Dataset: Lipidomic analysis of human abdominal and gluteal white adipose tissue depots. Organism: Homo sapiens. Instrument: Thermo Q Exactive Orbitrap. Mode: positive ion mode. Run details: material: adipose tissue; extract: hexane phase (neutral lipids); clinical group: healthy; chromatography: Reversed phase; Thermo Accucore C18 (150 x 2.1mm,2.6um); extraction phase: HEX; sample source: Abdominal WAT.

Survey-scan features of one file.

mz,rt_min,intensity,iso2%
554.4278,10.47,1.3e5,-
270.9780,10.47,1.1e5,-
562.4838,10.47,1.1e5,-
514.3768,10.47,1.1e5,-
668.5471,10.47,8.6e4,-
354.8949,10.47,7.8e4,-
907.7783,10.47,7.7e4,-
698.5936,10.47,7.0e4,-
429.2611,10.47,6.6e4,-
774.2527,10.51,1.2e6,54
577.4440,10.51,7.4e5,-
561.4497,10.51,6.3e5,-
556.4932,10.51,4.8e5,-
300.8957,10.51,2.5e5,-
900.8024,10.51,1.6e5,-
436.8715,10.51,1.3e5,-
865.7690,10.51,9.8e4,-
358.8544,10.55,1.1e5,-
862.7871,10.55,1.0e5,-
752.5376,10.60,1.2e6,18
745.4918,10.60,1.0e6,-
681.4220,10.60,7.6e5,-
770.4142,10.60,4.8e5,-
563.4670,10.60,3.6e5,-
648.4276,10.60,2.8e5,-
805.3857,10.60,2.7e5,-
750.5214,10.60,2.4e5,-
668.6193,10.60,2.2e5,-
754.6192,10.60,2.0e5,-
442.1256,10.60,1.5e5,-
847.7599,10.60,1.3e5,-
505.3532,10.60,1.2e5,-
285.2064,10.60,1.1e5,-
504.8606,10.60,1.1e5,-
396.9074,10.60,1.1e5,-
326.2329,10.60,1.0e5,-
383.3152,10.60,1.0e5,-
680.5278,10.64,1.4e6,-
736.5425,10.64,1.4e6,17
731.4910,10.64,9.6e5,-
706.4942,10.64,9.4e5,-
721.5072,10.64,8.0e5,-
821.4091,10.64,3.9e5,-
780.5331,10.64,3.5e5,-
743.3930,10.64,3.5e5,-
720.5118,10.64,3.3e5,-
283.2635,10.64,2.6e5,-
792.6051,10.64,2.6e5,-
778.6556,10.64,2.4e5,-
511.4732,10.64,1.6e5,-
528.4992,10.64,1.6e5,-
263.2373,10.64,1.2e5,-
835.5237,10.69,4.4e5,-
1075.7114,10.69,3.7e5,-
722.5016,10.69,3.7e5,-
708.4460,10.69,3.0e5,-
1045.6492,10.69,2.8e5,-
670.4108,10.69,1.7e5,-
342.3735,10.69,1.5e5,-
469.3937,10.69,1.2e5,-
513.4197,10.69,8.3e4,-
751.5539,10.73,1.4e5,-
427.8472,10.73,9.2e4,-
564.4992,10.78,7.9e5,-
547.4728,10.78,6.4e5,-
439.8166,10.78,1.2e5,-
817.5730,10.78,1.0e5,-
592.5289,10.78,1.0e5,-
474.3799,10.78,8.9e4,-
546.8322,10.78,8.9e4,-
786.6026,10.78,7.9e4,-
582.5097,10.82,1.1e6,-
608.5259,10.82,6.6e5,-
587.4656,10.82,6.5e5,-
613.4813,10.82,3.6e5,-
614.4840,10.82,3.5e5,-
629.4566,10.82,1.6e5,-
337.2739,10.82,8.8e4,-
603.5352,10.82,6.6e4,-
414.8685,10.82,5.9e4,-
533.4549,10.87,1.7e5,-
290.8669,10.87,1.2e5,-
872.7728,10.87,1.1e5,-
375.8447,10.87,7.8e4,-
305.9125,10.87,7.8e4,-
307.8572,10.91,8.7e4,-
550.2186,11.01,4.0e5,29
1073.3105,11.01,2.5e5,-
1072.3093,11.01,2.2e5,-
603.4607,11.01,2.1e5,-
634.5416,11.05,1.1e6,-
639.4971,11.05,6.3e5,-
598.5056,11.05,3.2e5,-
760.5851,11.05,9.2e4,-
642.5326,11.05,7.8e4,-
439.8726,11.05,7.5e4,-
546.4557,11.09,4.3e5,-
540.3933,11.09,2.2e5,-
927.6733,11.09,1.3e5,-
656.5485,11.09,8.7e4,-
513.4200,11.09,7.4e4,-
558.4024,11.09,6.9e4,-
334.8760,11.14,8.1e4,-
452.2345,11.14,7.5e4,-
267.2322,11.14,6.5e4,-
259.1909,11.14,6.1e4,-
307.1906,11.14,6.0e4,-
682.3643,11.14,5.6e4,-
538.5203,11.19,5.7e5,-
560.5020,11.19,4.3e5,-
520.5098,11.19,2.1e5,-
734.5701,11.19,9.2e4,-
368.8832,11.23,1.4e5,-
417.8034,11.23,7.9e4,-
682.5628,11.23,7.0e4,-
557.4139,11.23,6.0e4,-
436.8716,11.27,1.2e5,-
765.6444,11.27,7.7e4,-
404.3014,11.27,5.6e4,-
722.5949,11.27,5.2e4,-
608.5259,11.32,6.6e5,-
613.4814,11.32,4.2e5,-
624.5211,11.32,3.7e5,-
629.4767,11.32,2.2e5,-
575.4661,11.32,9.8e4,-
479.2626,11.32,8.5e4,-
375.3221,11.32,8.3e4,-
295.2124,11.32,5.6e4,-
550.6295,11.36,1.0e5,-
346.8809,11.36,5.8e4,-
470.3333,11.36,5.4e4,-
430.3770,11.41,8.0e4,-
504.3611,11.41,6.2e4,-
932.7932,11.45,9.1e4,-
628.4995,11.45,7.3e4,-
370.2956,11.45,5.7e4,-
686.5571,11.50,1.9e5,-
337.2353,11.50,6.8e4,-
257.0999,11.50,6.2e4,-
300.2173,11.50,5.7e4,-
658.5417,11.55,5.5e5,-
663.4958,11.55,3.5e5,-
596.5273,11.55,2.2e5,-
601.4817,11.55,1.6e5,-
736.6098,11.55,1.1e5,-
385.1545,11.55,7.3e4,-
429.2610,11.55,6.5e4,-
586.5053,11.59,1.7e5,-
591.4608,11.59,1.1e5,-
259.9161,11.59,6.0e4,-
848.2733,11.63,8.1e5,61
412.8538,11.63,7.5e4,-
825.7746,11.63,7.5e4,-
838.7479,11.63,6.6e4,-
429.1229,11.63,5.5e4,-
281.1743,11.68,8.9e4,-
456.1413,11.68,6.4e4,-
746.5648,11.68,6.3e4,-
532.8831,11.68,6.3e4,-
686.4965,11.68,6.2e4,-
441.8883,11.68,5.8e4,-
618.5678,11.73,1.1e5,-
395.2886,11.73,7.9e4,-
424.2032,11.73,7.2e4,-
582.5942,11.77,1.3e6,9
575.4911,11.77,3.4e5,-
568.5787,11.77,1.3e5,-
417.3463,11.77,9.2e4,-
446.8887,11.77,7.1e4,-
483.3788,11.77,6.8e4,-
563.8222,11.77,6.0e4,-
324.2174,11.81,1.2e5,-
409.2723,11.81,5.9e4,-
522.8539,11.81,5.6e4,-
391.1078,11.86,6.7e4,-
561.1103,11.86,5.9e4,-
675.5170,11.90,1.2e5,-
532.5313,11.90,6.8e4,-
754.6192,11.90,6.6e4,-
665.5129,11.95,2.6e5,-
670.5621,11.95,2.0e5,-
714.5905,11.95,1.0e5,-
651.3361,11.95,7.2e4,-
660.5574,11.99,5.3e5,-
634.5415,11.99,4.3e5,-
639.4970,11.99,2.4e5,-
676.5291,11.99,1.6e5,-
605.4550,12.04,7.3e5,-
710.4740,12.04,6.2e5,-
612.5571,12.04,5.4e5,-
623.3697,12.04,2.8e5,-
549.4884,12.04,2.7e5,-
311.2579,12.04,2.3e5,-
285.2427,12.04,1.6e5,-
256.9624,12.04,7.8e4,-
400.1821,12.04,7.6e4,-
454.8662,12.04,6.9e4,-
722.5932,12.04,6.5e4,-
374.0635,12.04,6.5e4,-
744.1704,12.08,3.0e5,67
